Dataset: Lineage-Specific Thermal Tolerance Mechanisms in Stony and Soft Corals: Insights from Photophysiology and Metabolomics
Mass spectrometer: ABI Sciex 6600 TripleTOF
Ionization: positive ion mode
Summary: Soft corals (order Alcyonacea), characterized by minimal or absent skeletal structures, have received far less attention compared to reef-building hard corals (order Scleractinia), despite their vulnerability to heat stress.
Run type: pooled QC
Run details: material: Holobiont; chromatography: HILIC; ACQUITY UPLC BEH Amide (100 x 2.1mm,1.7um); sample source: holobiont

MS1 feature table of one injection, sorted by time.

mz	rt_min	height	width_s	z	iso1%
931.357	0.51	7.3e6	3	-	-
644.354	0.52	1.4e7	2	-	-
432.140	0.52	8.3e6	4	-	-
669.271	0.52	6.9e6	3	-	-
535.280	0.52	4.6e6	3	-	-
653.260	0.52	3.9e6	3	-	-
621.241	0.52	3.1e6	4	-	-
72.694	0.52	2.3e6	5	-	-
676.332	0.53	1.6e7	3	-	-
670.282	0.53	1.4e7	3	-	-
674.365	0.53	1.2e7	3	-	-
576.217	0.53	1.1e7	4	1	32
464.166	0.53	1.0e7	7	-	-
501.296	0.53	9.7e6	3	-	-
74.695	0.53	8.9e6	3	-	-
707.278	0.53	6.8e6	3	-	-
693.262	0.53	6.0e6	5	-	-
563.206	0.53	5.9e6	11	-	-
597.317	0.53	5.8e6	3	-	-
430.125	0.53	5.3e6	4	-	-
592.190	0.53	5.3e6	5	-	-
730.361	0.53	5.3e6	5	-	-
571.203	0.53	4.5e6	3	-	-
74.807	0.55	1.1e7	3	-	-
578.174	0.55	8.6e6	5	-	-
443.203	0.55	6.6e6	3	-	-
602.296	0.55	6.0e6	3	-	-
280.263	0.55	5.0e6	4	-	-
418.124	0.55	3.9e6	2	-	-
341.134	0.56	1.6e7	5	-	-
759.369	0.56	1.5e7	3	-	-
572.208	0.56	1.5e7	5	-	-
299.124	0.56	1.0e7	4	-	-
685.334	0.56	7.9e6	3	-	-
312.127	0.56	6.8e6	3	-	-
324.108	0.56	5.6e6	3	-	-
628.271	0.57	1.4e7	2	-	-
410.232	0.57	1.1e7	5	-	-
544.290	0.57	9.7e6	6	1	42
505.291	0.57	8.8e6	4	-	-
